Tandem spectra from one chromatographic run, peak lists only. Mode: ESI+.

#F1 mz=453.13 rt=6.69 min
321.3675 <34>, 340.3315 <47>, 351.3438 <34>, 365.2782 <36>, 377.3403 <37>, 378.3578 <60>, 379.3341 <106>, 389.1862 <32>, 391.2379 <92>, 392.3878 <44>,
393.3946 <186>, 402.3303 <38>, 403.2188 <32>, 408.3286 <57>, 409.2545 <92>, 417.3610 <60>, 420.3429 <283>, 421.2545 <457>, 425.3932 <35>, 434.4750 <231>,
435.4160 <999>, 436.3288 <47>

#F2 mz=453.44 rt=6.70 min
209.1365 <81>, 322.3228 <195>, 340.4067 <63>, 349.2408 <52>, 351.1964 <65>, 363.1943 <54>, 365.2642 <89>, 377.1538 <51>, 379.2563 <209>, 380.3441 <59>,
391.1831 <111>, 393.2773 <254>, 394.2938 <63>, 409.2854 <260>, 410.2711 <57>, 417.3524 <66>, 421.2182 <914>, 422.1874 <144>, 423.3103 <49>, 425.4718 <82>,
435.3473 <999>, 436.3220 <117>

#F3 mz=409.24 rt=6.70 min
267.1951 <38>, 281.2569 <69>, 291.3202 <73>, 305.1999 <74>, 307.2255 <47>, 320.7703 <40>, 323.2856 <51>, 335.2835 <158>, 336.1955 <39>, 347.2764 <79>,
348.6592 <67>, 349.3480 <313>, 350.4138 <43>, 358.7551 <61>, 365.2992 <204>, 373.2043 <100>, 377.2371 <999>, 378.2979 <128>, 379.3384 <59>, 381.3406 <105>,
391.2511 <716>, 392.3567 <124>

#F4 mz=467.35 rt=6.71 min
321.2702 <46>, 335.3363 <44>, 353.3722 <43>, 363.3177 <53>, 378.8196 <52>, 379.4419 <63>, 381.3854 <49>, 391.2366 <65>, 393.3058 <200>, 403.3171 <61>,
405.2950 <110>, 407.3342 <371>, 408.3581 <48>, 417.3106 <80>, 421.3087 <52>, 423.1892 <272>, 431.2796 <97>, 435.2209 <999>, 436.2724 <40>, 437.2500 <57>,
449.2686 <670>, 450.4031 <104>

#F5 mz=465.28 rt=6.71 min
333.3183 <39>, 335.1756 <41>, 337.2351 <43>, 347.2823 <53>, 349.2690 <44>, 361.2344 <56>, 363.3229 <48>, 377.3450 <109>, 389.2630 <82>, 391.2587 <233>,
403.3087 <134>, 405.1698 <357>, 407.2331 <49>, 415.3651 <52>, 419.0702 <62>, 421.2424 <299>, 429.3283 <73>, 433.2370 <999>, 435.3185 <41>, 437.1990 <48>,
447.2769 <562>, 448.3180 <42>

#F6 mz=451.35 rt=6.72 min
323.2614 <53>, 347.2578 <44>, 349.2409 <55>, 363.2580 <56>, 375.3316 <50>, 377.4066 <109>, 387.2318 <44>, 389.2527 <118>, 391.2848 <226>, 392.3305 <79>,
401.1934 <76>, 405.1712 <65>, 407.2722 <254>, 408.2812 <44>, 415.2887 <98>, 419.1972 <999>, 420.2603 <221>, 421.3039 <56>, 423.2821 <43>, 433.2423 <637>,
434.3414 <158>, 435.3288 <46>

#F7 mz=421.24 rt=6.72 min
289.1544 <59>, 293.1732 <49>, 320.2570 <54>, 321.2291 <58>, 333.3650 <96>, 343.3345 <53>, 345.3107 <67>, 347.3464 <137>, 359.1808 <137>, 360.3031 <56>,
361.2756 <282>, 362.2163 <74>, 363.2589 <59>, 371.0338 <57>, 375.3653 <89>, 377.3382 <297>, 389.1894 <999>, 390.2226 <164>, 391.2631 <102>, 393.2094 <71>,
403.1744 <575>, 404.2831 <134>

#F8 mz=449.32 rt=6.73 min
333.2283 <69>, 345.2932 <78>, 361.2790 <107>, 373.3144 <75>, 375.2195 <150>, 376.3018 <59>, 385.2673 <58>, 387.3383 <115>, 388.3467 <79>, 389.2708 <182>,
390.3181 <81>, 391.2486 <61>, 399.3537 <70>, 405.4109 <303>, 406.3724 <88>, 413.2411 <112>, 417.2689 <999>, 418.2775 <312>, 419.3747 <56>, 421.2350 <94>,
431.2815 <661>, 432.3416 <214>

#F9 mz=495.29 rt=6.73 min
337.2415 <80>, 391.4084 <83>, 393.2615 <60>, 407.1892 <100>, 419.3625 <132>, 420.4618 <69>, 421.4001 <279>, 431.2435 <67>, 433.2607 <155>, 435.2933 <406>,
436.2935 <73>, 445.1792 <89>, 449.2536 <74>, 450.3747 <61>, 451.3893 <298>, 459.1536 <95>, 463.2670 <999>, 464.4035 <76>, 465.4096 <61>, 476.3836 <105>,
477.3707 <721>, 478.3624 <99>

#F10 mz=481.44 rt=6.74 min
349.2878 <48>, 351.1989 <49>, 353.1772 <70>, 363.2401 <37>, 367.2231 <34>, 377.2052 <77>, 379.3324 <44>, 391.3576 <43>, 393.3675 <69>, 405.3237 <65>,
407.2847 <173>, 417.3304 <37>, 419.3108 <144>, 421.1785 <354>, 431.2545 <47>, 435.3654 <57>, 437.2859 <240>, 445.3013 <69>, 449.2833 <999>, 451.3267 <68>,
463.3038 <541>, 481.4448 <43>

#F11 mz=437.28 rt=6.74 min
279.2126 <44>, 309.1817 <71>, 333.3523 <68>, 335.3011 <41>, 345.2445 <46>, 349.0853 <158>, 351.1760 <45>, 361.2327 <81>, 363.2623 <184>, 375.3539 <147>,
377.2054 <347>, 378.2312 <80>, 379.3418 <42>, 387.2509 <69>, 391.2929 <55>, 393.3899 <311>, 405.2701 <999>, 406.3385 <90>, 407.3680 <53>, 409.1421 <81>,
419.2459 <779>, 420.4275 <86>

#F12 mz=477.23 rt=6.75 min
317.2618 <43>, 319.2440 <49>, 347.3377 <38>, 349.3286 <78>, 361.2161 <38>, 363.3350 <64>, 373.2139 <51>, 375.2417 <65>, 389.3698 <96>, 401.3183 <126>,
403.3530 <168>, 415.3126 <113>, 417.3626 <249>, 419.3017 <52>, 431.2597 <52>, 433.3491 <374>, 441.3486 <82>, 445.2269 <999>, 447.2966 <39>, 449.2804 <55>,
458.7021 <147>, 459.3348 <640>

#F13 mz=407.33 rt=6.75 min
261.1552 <37>, 275.1896 <41>, 279.2694 <48>, 303.2547 <42>, 305.2553 <73>, 319.3180 <70>, 333.2040 <174>, 343.3156 <54>, 345.2902 <120>, 347.2300 <255>,
357.3557 <51>, 361.3538 <69>, 363.3052 <345>, 364.2896 <69>, 365.1920 <38>, 371.4318 <66>, 375.2195 <999>, 376.4408 <70>, 377.3397 <98>, 379.3731 <70>,
389.3086 <815>, 390.4261 <84>

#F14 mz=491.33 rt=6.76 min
331.2759 <44>, 361.2893 <47>, 363.3010 <58>, 387.1866 <52>, 389.3191 <77>, 403.2925 <102>, 405.3456 <44>, 415.1959 <74>, 417.2621 <223>, 419.2686 <48>,
429.3799 <141>, 430.7374 <53>, 431.3770 <246>, 441.3639 <48>, 445.2795 <62>, 447.2584 <377>, 455.3187 <84>, 459.2781 <999>, 460.2901 <49>, 461.3157 <97>,
463.2169 <78>, 473.2987 <686>

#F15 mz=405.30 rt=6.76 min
278.2875 <60>, 287.2726 <76>, 313.3177 <66>, 329.2083 <108>, 330.2725 <93>, 331.2644 <155>, 332.3986 <117>, 342.9737 <135>, 345.2346 <379>, 346.2446 <154>,
355.1524 <62>, 359.1890 <116>, 361.2285 <342>, 362.3968 <59>, 369.2893 <68>, 370.3917 <82>, 373.1916 <999>, 374.2828 <235>, 377.2696 <152>, 387.2724 <866>,
388.3528 <359>, 389.1836 <58>

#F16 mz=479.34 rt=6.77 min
333.3481 <40>, 347.1460 <37>, 351.2633 <51>, 375.2080 <71>, 377.3938 <47>, 389.2065 <36>, 391.2683 <93>, 403.2395 <98>, 405.2384 <187>, 415.2853 <40>,
417.2682 <117>, 419.2523 <309>, 421.3823 <37>, 429.3683 <62>, 433.3049 <77>, 435.3426 <382>, 443.3358 <72>, 447.2491 <999>, 449.3461 <77>, 451.2403 <43>,
461.2911 <606>, 462.3791 <41>

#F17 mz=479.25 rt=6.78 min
321.3352 <56>, 347.3317 <57>, 351.2991 <44>, 375.3709 <95>, 377.3120 <62>, 389.3134 <59>, 391.1744 <98>, 403.3165 <92>, 405.2532 <160>, 415.2881 <55>,
417.2685 <140>, 419.2993 <291>, 421.3769 <57>, 429.4312 <67>, 433.3260 <82>, 435.3448 <333>, 443.2761 <57>, 447.2769 <999>, 449.4298 <69>, 460.4531 <97>,
461.3299 <562>, 462.3177 <82>

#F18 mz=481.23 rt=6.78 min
321.1850 <40>, 335.1587 <45>, 349.2283 <46>, 351.1551 <64>, 353.2189 <71>, 377.3152 <105>, 379.2315 <38>, 393.3352 <80>, 405.2201 <85>, 407.2433 <262>,
409.3382 <38>, 419.2210 <140>, 421.2907 <429>, 423.5109 <57>, 435.3994 <86>, 437.2538 <281>, 445.2660 <119>, 448.6708 <83>, 449.2803 <999>, 451.3976 <73>,
453.4514 <61>, 463.1752 <658>

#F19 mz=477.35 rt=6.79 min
347.3958 <44>, 349.2747 <57>, 359.3311 <39>, 363.2975 <44>, 373.4514 <42>, 375.2708 <51>, 389.3562 <67>, 391.3545 <39>, 401.2787 <86>, 403.3630 <168>,
415.3420 <135>, 417.2675 <271>, 427.3564 <47>, 431.3056 <72>, 433.2765 <411>, 441.3403 <108>, 445.2688 <999>, 446.2967 <60>, 447.3554 <60>, 449.3661 <49>,
459.2863 <702>, 460.2841 <58>

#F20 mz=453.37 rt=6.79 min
228.1754 <43>, 322.3241 <199>, 326.1750 <50>, 339.3360 <42>, 365.3615 <61>, 377.2968 <73>, 379.2351 <186>, 389.2353 <42>, 391.4146 <75>, 392.2225 <53>,
393.2505 <198>, 394.2966 <70>, 409.2993 <162>, 410.3663 <59>, 417.2592 <71>, 418.2809 <67>, 421.2381 <747>, 422.2627 <315>, 425.4052 <43>, 426.3120 <41>,
435.3858 <999>, 436.3659 <167>

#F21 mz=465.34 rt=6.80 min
307.2232 <35>, 319.2690 <45>, 333.3003 <39>, 337.3494 <64>, 361.3213 <64>, 377.3501 <90>, 389.1796 <74>, 391.2193 <188>, 401.3477 <41>, 403.3737 <110>,
405.3022 <343>, 406.2820 <38>, 407.2160 <55>, 415.2238 <46>, 419.2860 <81>, 421.3434 <263>, 429.3381 <78>, 433.3364 <999>, 435.3584 <92>, 437.3683 <63>,
447.2735 <567>, 448.3258 <41>

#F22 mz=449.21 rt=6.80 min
321.2511 <75>, 345.2411 <58>, 361.2397 <100>, 373.2985 <95>, 375.2322 <141>, 385.2532 <53>, 387.2598 <157>, 388.3937 <69>, 389.3210 <237>, 399.3567 <65>,
403.3380 <61>, 404.3996 <101>, 405.2819 <374>, 412.3088 <127>, 413.3240 <116>, 416.2405 <297>, 417.2466 <999>, 419.2827 <57>, 421.2564 <55>, 430.3543 <312>,
431.2805 <694>, 432.2745 <63>

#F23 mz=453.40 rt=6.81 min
209.2074 <29>, 321.2584 <43>, 322.3907 <189>, 325.3421 <35>, 340.4035 <44>, 349.3789 <28>, 365.3318 <39>, 379.2486 <139>, 380.2913 <60>, 391.3508 <57>,
392.2901 <33>, 393.2898 <160>, 394.3139 <74>, 403.2846 <43>, 407.3105 <30>, 409.2575 <94>, 410.2491 <26>, 421.2690 <459>, 422.3141 <159>, 435.3845 <999>,
436.3824 <91>, 437.4551 <33>

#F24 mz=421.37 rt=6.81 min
289.3240 <66>, 319.2942 <90>, 321.3561 <110>, 331.2772 <70>, 333.3078 <118>, 345.2437 <92>, 347.3428 <281>, 348.2872 <163>, 359.3396 <171>, 360.3436 <114>,
361.2990 <314>, 362.3195 <288>, 375.1785 <103>, 377.3727 <342>, 378.2332 <132>, 389.1946 <999>, 390.2527 <705>, 391.2589 <102>, 393.3723 <121>, 403.1492 <887>,
404.3338 <524>, 405.4895 <70>

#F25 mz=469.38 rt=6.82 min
309.2519 <39>, 323.1297 <44>, 365.2582 <48>, 367.2683 <62>, 379.2711 <44>, 381.3893 <59>, 393.3835 <67>, 395.2854 <235>, 396.3413 <44>, 405.2455 <48>,
407.2839 <113>, 409.2652 <358>, 419.3423 <74>, 423.1968 <49>, 425.3819 <139>, 433.3364 <94>, 437.2032 <999>, 438.3722 <80>, 439.3966 <73>, 441.3766 <47>,
451.2403 <590>, 452.2123 <70>

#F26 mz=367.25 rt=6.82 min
221.0674 <49>, 233.0935 <299>, 235.1622 <48>, 251.1163 <46>, 265.1851 <40>, 279.2170 <118>, 281.2103 <50>, 291.1985 <99>, 293.1790 <221>, 294.3497 <34>,
303.2171 <66>, 305.2640 <52>, 307.2386 <314>, 309.2240 <41>, 321.1883 <62>, 323.2700 <175>, 325.2083 <36>, 331.2326 <96>, 335.2508 <999>, 337.3054 <58>,
339.2016 <131>, 349.2292 <622>

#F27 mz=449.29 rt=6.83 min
289.2704 <68>, 331.2352 <73>, 333.3322 <80>, 345.3024 <66>, 347.2324 <64>, 349.2381 <60>, 361.3256 <112>, 373.3030 <117>, 375.2613 <270>, 387.3601 <155>,
389.2098 <349>, 390.1981 <70>, 399.2314 <77>, 405.3043 <534>, 406.2975 <61>, 413.2727 <56>, 417.2734 <999>, 418.3201 <182>, 419.3938 <124>, 421.3685 <133>,
431.2090 <807>, 432.2833 <116>

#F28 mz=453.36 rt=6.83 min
209.0528 <73>, 295.2878 <52>, 322.3853 <144>, 340.2899 <57>, 347.2983 <56>, 351.1678 <55>, 363.4204 <79>, 365.3576 <113>, 377.3275 <59>, 379.3124 <207>,
380.1682 <71>, 389.2498 <58>, 391.2747 <104>, 393.3289 <378>, 409.1986 <218>, 417.3183 <55>, 421.1997 <999>, 422.2888 <150>, 423.3394 <77>, 425.3172 <49>,
435.3069 <783>, 436.3438 <85>

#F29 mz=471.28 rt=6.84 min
337.2260 <63>, 339.1894 <54>, 343.3741 <65>, 353.3717 <49>, 357.3695 <128>, 358.3348 <51>, 369.2718 <46>, 383.2789 <88>, 385.3734 <57>, 391.0996 <46>,
397.3435 <183>, 407.3222 <82>, 409.3167 <72>, 411.2517 <279>, 421.1599 <86>, 427.3016 <266>, 435.2860 <246>, 439.2780 <999>, 441.4702 <54>, 443.2033 <72>,
453.2859 <678>, 454.3373 <139>

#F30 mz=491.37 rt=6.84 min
359.2964 <38>, 363.3314 <41>, 385.4014 <40>, 387.2682 <66>, 389.0849 <39>, 403.2451 <75>, 415.2602 <68>, 417.4044 <134>, 429.3368 <173>, 431.3031 <206>,
432.3208 <44>, 433.2624 <51>, 441.3777 <41>, 445.2890 <73>, 447.2706 <356>, 455.2889 <81>, 459.2491 <999>, 460.2696 <56>, 461.3980 <54>, 463.3324 <51>,
473.2670 <615>, 474.3925 <45>

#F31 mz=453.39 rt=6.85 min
209.2616 <64>, 239.1660 <33>, 321.1982 <30>, 322.3274 <149>, 351.2230 <29>, 377.2932 <37>, 379.1852 <110>, 380.2247 <67>, 393.2560 <217>, 394.2747 <84>,
395.3983 <32>, 403.2468 <32>, 407.2383 <45>, 409.3087 <138>, 410.3705 <64>, 417.4502 <54>, 418.3357 <41>, 421.2220 <599>, 422.2740 <178>, 423.2314 <29>,
435.3935 <999>, 436.3571 <147>

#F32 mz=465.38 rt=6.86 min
333.3750 <59>, 335.2590 <54>, 359.3205 <46>, 361.1857 <86>, 363.3424 <81>, 377.3194 <115>, 389.3217 <130>, 391.3342 <292>, 401.2538 <54>, 403.3336 <169>,
405.1918 <433>, 407.2401 <59>, 415.3845 <83>, 419.3360 <60>, 421.3196 <337>, 429.2330 <89>, 433.2687 <999>, 434.3819 <82>, 435.3466 <94>, 437.2829 <57>,
447.3126 <728>, 448.3794 <85>

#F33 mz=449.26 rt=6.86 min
251.1814 <72>, 303.1987 <63>, 345.1801 <91>, 347.1460 <74>, 359.2438 <55>, 361.2832 <113>, 373.3497 <100>, 375.2650 <244>, 377.3730 <73>, 387.2271 <152>,
389.2453 <362>, 390.3082 <64>, 399.2375 <77>, 404.1656 <59>, 405.3786 <441>, 413.3042 <103>, 417.2372 <999>, 418.2620 <173>, 419.3254 <63>, 421.3262 <92>,
431.1813 <780>, 432.3873 <170>

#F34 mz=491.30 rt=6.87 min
359.2058 <34>, 363.2097 <67>, 385.3576 <33>, 387.3791 <58>, 389.3282 <44>, 391.1946 <45>, 399.3394 <37>, 403.3474 <62>, 405.2753 <33>, 415.2899 <104>,
417.3172 <143>, 429.3236 <158>, 431.4526 <236>, 441.3394 <45>, 445.3378 <45>, 447.2097 <400>, 455.2563 <107>, 459.2836 <999>, 461.2979 <44>, 463.3714 <51>,
473.2661 <680>, 474.3776 <49>

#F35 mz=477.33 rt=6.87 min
345.2180 <53>, 349.2100 <63>, 363.2123 <51>, 373.4043 <51>, 375.2838 <52>, 389.1579 <108>, 401.2357 <88>, 403.2733 <149>, 413.3750 <57>, 415.3243 <163>,
417.2986 <207>, 418.3281 <52>, 419.3056 <43>, 431.4487 <90>, 433.2702 <390>, 441.3135 <120>, 445.2768 <999>, 446.3088 <69>, 447.2988 <76>, 449.4000 <59>,
459.3727 <667>, 460.2573 <56>

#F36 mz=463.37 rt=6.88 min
317.1779 <33>, 333.2562 <39>, 335.2935 <76>, 345.3204 <39>, 359.2486 <62>, 361.2929 <40>, 375.3092 <112>, 387.2530 <103>, 389.3118 <121>, 399.2431 <42>,
401.3252 <176>, 403.1996 <267>, 405.1956 <57>, 413.3396 <50>, 419.2544 <402>, 427.3518 <72>, 431.2710 <999>, 432.2831 <49>, 433.3689 <72>, 435.2941 <83>,
445.2874 <707>, 446.4674 <57>

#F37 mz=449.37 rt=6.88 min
317.2599 <48>, 321.2707 <60>, 345.2667 <53>, 347.2958 <47>, 349.0147 <52>, 361.2445 <92>, 373.3219 <75>, 375.2515 <126>, 387.3256 <146>, 389.2215 <244>,
390.3211 <55>, 391.2815 <46>, 399.2771 <56>, 403.3607 <58>, 405.2262 <329>, 413.2929 <138>, 417.2160 <999>, 418.2767 <126>, 419.3367 <56>, 421.2966 <49>,
431.2321 <706>, 432.2474 <109>

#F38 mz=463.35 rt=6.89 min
280.9574 <39>, 303.2211 <40>, 317.2202 <49>, 331.2915 <53>, 335.2851 <58>, 345.2626 <39>, 359.3292 <67>, 361.3754 <41>, 375.1696 <91>, 387.3425 <92>,
389.3267 <134>, 401.3133 <136>, 403.3114 <273>, 405.2867 <48>, 413.2501 <61>, 417.3651 <62>, 419.2872 <424>, 427.3593 <101>, 431.2805 <999>, 433.3978 <74>,
435.2962 <80>, 445.3172 <642>

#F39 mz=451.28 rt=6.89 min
321.1966 <47>, 333.2935 <62>, 347.3131 <48>, 363.2698 <96>, 375.2971 <83>, 377.3029 <179>, 378.3762 <66>, 389.2954 <169>, 390.2810 <54>, 391.3371 <252>,
392.3421 <160>, 401.3713 <67>, 405.3026 <71>, 406.1697 <46>, 407.3108 <264>, 408.3295 <90>, 415.3849 <79>, 419.1790 <999>, 420.3368 <205>, 423.3932 <53>,
433.2007 <588>, 434.3553 <164>

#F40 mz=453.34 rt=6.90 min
209.2431 <63>, 228.2272 <42>, 322.3315 <206>, 349.2095 <31>, 365.1064 <40>, 366.2560 <37>, 378.3983 <29>, 379.2507 <105>, 380.2018 <40>, 391.2714 <61>,
392.4491 <41>, 393.2049 <164>, 394.2794 <73>, 407.3196 <49>, 408.3649 <56>, 409.3485 <132>, 417.3698 <33>, 421.2804 <567>, 422.2918 <162>, 425.3864 <49>,
435.4183 <999>, 436.3768 <104>

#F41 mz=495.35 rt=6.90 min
349.2742 <43>, 361.2959 <35>, 363.3245 <35>, 367.2654 <37>, 391.3112 <84>, 393.3465 <52>, 405.2868 <34>, 407.3008 <81>, 419.1641 <73>, 421.3394 <196>,
431.1835 <44>, 433.4049 <105>, 435.2561 <343>, 445.3756 <58>, 449.3421 <63>, 451.3091 <287>, 459.3704 <69>, 463.3112 <999>, 464.2887 <50>, 465.3990 <48>,
467.4002 <58>, 477.4009 <696>

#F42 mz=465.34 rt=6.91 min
319.3190 <48>, 333.3911 <47>, 337.2665 <52>, 347.2414 <58>, 361.2115 <64>, 363.2531 <85>, 375.3073 <55>, 377.2564 <99>, 389.2512 <80>, 391.3178 <200>,
401.2579 <47>, 403.3477 <159>, 405.1981 <299>, 407.2604 <42>, 415.3139 <55>, 419.4217 <41>, 421.2240 <355>, 429.3471 <50>, 433.2428 <999>, 437.2418 <87>,
447.3545 <595>, 448.4365 <60>

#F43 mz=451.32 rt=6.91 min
323.2301 <68>, 345.3817 <51>, 347.2562 <61>, 363.1780 <65>, 375.2638 <59>, 377.3145 <191>, 378.2510 <125>, 389.3690 <188>, 390.3474 <79>, 391.3056 <322>,
392.3301 <119>, 393.1956 <50>, 405.2988 <78>, 406.2622 <52>, 407.2728 <304>, 408.3481 <112>, 415.3894 <103>, 419.2064 <999>, 420.2971 <374>, 423.3605 <89>,
433.2180 <652>, 434.3639 <245>

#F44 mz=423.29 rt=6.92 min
295.2339 <42>, 317.1394 <27>, 319.2719 <41>, 321.3041 <51>, 335.2707 <59>, 337.2405 <32>, 347.3130 <58>, 349.2825 <120>, 359.2166 <67>, 361.2737 <83>,
363.2157 <256>, 364.2767 <62>, 373.1080 <65>, 377.2812 <54>, 379.2578 <208>, 387.2925 <86>, 391.2105 <999>, 392.2561 <76>, 393.2105 <30>, 395.2495 <59>,
405.2221 <604>, 406.2575 <101>

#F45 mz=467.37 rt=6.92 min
293.1795 <36>, 325.2864 <58>, 353.2983 <46>, 363.3022 <90>, 365.2710 <38>, 377.3105 <43>, 379.3172 <92>, 391.3256 <77>, 393.1640 <245>, 403.4202 <42>,
405.3617 <135>, 407.3629 <337>, 408.2454 <43>, 417.3079 <51>, 421.2999 <74>, 423.3740 <243>, 431.3011 <108>, 435.2650 <999>, 437.2659 <52>, 439.4022 <42>,
449.2695 <637>, 450.3210 <64>

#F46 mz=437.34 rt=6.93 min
320.8906 <51>, 331.3389 <53>, 333.3085 <71>, 335.3388 <77>, 349.2876 <133>, 361.3258 <79>, 363.3586 <237>, 373.2081 <70>, 375.1981 <190>, 377.3170 <429>,
378.1747 <64>, 379.4335 <68>, 387.2826 <91>, 391.2913 <69>, 393.2149 <277>, 401.2992 <78>, 405.2514 <999>, 406.2813 <149>, 409.2843 <62>, 419.2592 <724>,
420.2754 <121>, 437.3365 <68>

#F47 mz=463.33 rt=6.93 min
317.1338 <33>, 319.2266 <39>, 335.2753 <42>, 359.3565 <75>, 361.2026 <55>, 373.2256 <45>, 375.3108 <78>, 387.2635 <53>, 389.3398 <184>, 401.2806 <140>,
403.3582 <244>, 405.2325 <34>, 413.2032 <78>, 417.3155 <62>, 419.3832 <380>, 427.2972 <54>, 431.2988 <999>, 432.3154 <54>, 433.3280 <58>, 435.3086 <41>,
445.2752 <640>, 446.2967 <74>

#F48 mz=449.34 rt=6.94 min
321.3329 <87>, 347.3047 <54>, 361.2901 <72>, 373.2322 <69>, 375.2779 <124>, 376.3086 <76>, 385.2002 <50>, 387.2959 <185>, 389.2514 <263>, 390.3674 <102>,
399.2314 <50>, 403.3089 <65>, 405.3940 <356>, 406.3434 <61>, 413.2695 <122>, 417.2973 <999>, 418.2500 <219>, 419.2292 <66>, 421.3035 <60>, 431.2964 <773>,
432.2765 <150>, 433.4779 <59>

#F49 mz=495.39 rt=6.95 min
349.2353 <60>, 367.2045 <71>, 391.3684 <94>, 393.3067 <63>, 405.2430 <49>, 407.2940 <82>, 419.1307 <91>, 421.4414 <179>, 431.2203 <56>, 433.2599 <141>,
435.2871 <341>, 436.3381 <47>, 445.1863 <70>, 449.3679 <64>, 451.2931 <281>, 459.2701 <101>, 463.2825 <999>, 464.1997 <71>, 465.4006 <54>, 467.3788 <64>,
477.2734 <670>, 478.2932 <60>

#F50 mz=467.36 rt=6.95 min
323.2784 <47>, 325.2193 <42>, 335.3313 <40>, 351.3134 <39>, 353.2786 <54>, 363.2815 <48>, 377.3175 <39>, 379.3631 <58>, 381.2502 <49>, 393.2678 <189>,
405.3423 <134>, 407.3188 <337>, 409.3115 <41>, 421.3708 <56>, 423.1122 <254>, 431.2294 <88>, 435.3203 <999>, 436.3068 <58>, 437.2534 <40>, 439.4162 <41>,
449.2639 <676>, 450.2461 <50>

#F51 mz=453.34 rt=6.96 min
267.2587 <43>, 307.2982 <46>, 322.3424 <163>, 340.4033 <92>, 341.2844 <45>, 363.1924 <77>, 365.2875 <75>, 377.2829 <77>, 379.1127 <273>, 389.3766 <43>,
391.3479 <101>, 393.3416 <384>, 394.2370 <42>, 403.3763 <42>, 407.4158 <61>, 409.3055 <185>, 417.2870 <55>, 421.2449 <992>, 422.3722 <68>, 425.3296 <77>,
435.3461 <999>, 436.2331 <133>

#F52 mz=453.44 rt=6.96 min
209.2060 <71>, 228.2639 <51>, 322.3217 <160>, 325.2722 <63>, 340.3482 <48>, 349.0594 <64>, 351.1960 <77>, 361.2720 <44>, 365.2609 <49>, 377.3171 <75>,
379.3249 <284>, 391.3207 <107>, 393.3320 <300>, 403.2979 <69>, 407.3418 <61>, 409.3302 <216>, 417.2396 <94>, 421.2395 <999>, 422.2284 <117>, 425.2666 <57>,
435.2803 <885>, 436.3438 <141>

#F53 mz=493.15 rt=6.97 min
365.4163 <58>, 391.4350 <48>, 403.2686 <62>, 405.2522 <98>, 417.1642 <102>, 419.3176 <208>, 421.2508 <39>, 429.2975 <52>, 431.3086 <146>, 432.4036 <67>,
433.3936 <290>, 435.2236 <45>, 443.3918 <55>, 447.4093 <70>, 448.3221 <51>, 449.2966 <345>, 457.2500 <56>, 460.3361 <233>, 461.2908 <999>, 463.2811 <59>,
465.3258 <40>, 475.3732 <515>

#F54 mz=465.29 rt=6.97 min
319.2195 <34>, 333.2524 <45>, 337.1993 <78>, 345.3414 <37>, 361.3656 <71>, 363.1307 <53>, 375.2654 <53>, 377.2878 <150>, 389.2978 <83>, 391.3792 <147>,
401.3469 <51>, 403.2932 <203>, 405.3429 <359>, 415.3023 <59>, 419.3137 <58>, 421.3500 <386>, 429.2874 <76>, 433.2075 <999>, 434.2139 <65>, 435.3129 <90>,
437.2909 <80>, 447.2276 <712>

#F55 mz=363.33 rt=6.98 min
235.1717 <69>, 243.2554 <63>, 275.1887 <147>, 276.0771 <68>, 287.2275 <104>, 289.2563 <77>, 290.1647 <70>, 299.0865 <90>, 301.1612 <81>, 303.0444 <666>,
304.1532 <182>, 305.2794 <73>, 306.9813 <67>, 317.1946 <260>, 318.3208 <92>, 319.2639 <368>, 327.2066 <157>, 331.2559 <866>, 332.2869 <76>, 335.2305 <387>,
345.2452 <999>, 346.3383 <174>

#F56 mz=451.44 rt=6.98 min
297.2440 <42>, 319.3169 <70>, 323.2967 <54>, 333.3474 <70>, 347.3300 <83>, 349.3357 <75>, 363.2871 <104>, 375.2575 <67>, 377.2853 <204>, 389.2231 <116>,
391.2145 <442>, 392.3291 <45>, 401.1952 <62>, 405.2982 <52>, 407.2799 <245>, 415.3328 <91>, 419.2461 <999>, 420.3749 <193>, 421.4287 <63>, 423.2930 <55>,
433.3638 <614>, 434.3038 <104>

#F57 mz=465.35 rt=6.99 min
319.1251 <33>, 335.2254 <55>, 337.3685 <62>, 361.3887 <84>, 363.3449 <53>, 377.3375 <81>, 389.2060 <104>, 391.1624 <193>, 401.1962 <35>, 403.2328 <154>,
405.2061 <277>, 407.2997 <36>, 415.3354 <33>, 419.3728 <56>, 421.3160 <312>, 429.3104 <73>, 433.2571 <999>, 434.3152 <36>, 435.3339 <48>, 437.3005 <48>,
447.3120 <675>, 448.2450 <56>

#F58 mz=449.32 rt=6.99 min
319.3486 <38>, 345.2267 <60>, 347.3296 <57>, 361.2546 <76>, 373.2860 <95>, 375.1960 <119>, 385.2420 <69>, 387.1745 <124>, 388.3370 <58>, 389.1975 <206>,
390.2596 <71>, 399.3646 <66>, 403.3078 <80>, 405.2543 <350>, 406.3322 <45>, 413.3958 <119>, 417.2991 <999>, 418.3375 <136>, 419.3880 <56>, 421.3094 <52>,
431.2309 <700>, 432.3132 <119>

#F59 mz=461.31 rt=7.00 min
333.2607 <70>, 357.3282 <55>, 373.2200 <70>, 385.2935 <78>, 387.3140 <97>, 397.0467 <61>, 399.2998 <134>, 401.3122 <214>, 402.3010 <41>, 403.3551 <39>,
411.3932 <71>, 415.2657 <61>, 417.3216 <397>, 425.3181 <104>, 429.1562 <999>, 430.1854 <85>, 431.2372 <72>, 433.3643 <62>, 442.5227 <112>, 443.3049 <634>,
444.2822 <106>, 445.3193 <46>

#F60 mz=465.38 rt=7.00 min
333.2381 <44>, 337.3060 <61>, 347.2810 <51>, 351.2046 <40>, 361.2878 <76>, 363.2106 <62>, 377.2293 <66>, 389.3586 <87>, 391.2964 <207>, 401.2067 <70>,
403.2405 <165>, 405.3090 <309>, 407.2921 <54>, 415.2457 <50>, 419.2715 <69>, 421.2821 <310>, 429.2835 <96>, 433.2205 <999>, 435.4055 <67>, 437.2516 <54>,
447.3451 <677>, 448.4195 <53>

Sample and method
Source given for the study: uncultured eukaryote
Mass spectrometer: LTQ XL
Preparation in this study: Seawater dissolved organic matter extracted on PPL resin, eluted with methanol; LTQ XL mass spectrometry.
Setting: pier seawater
Material: marine dissolved organic matter from seawater
Extract: PPL resin solid-phase extraction, methanol eluate
Method: LTQ XL
Study: SIO Pierwater Marine DOM extract by PPL Resin
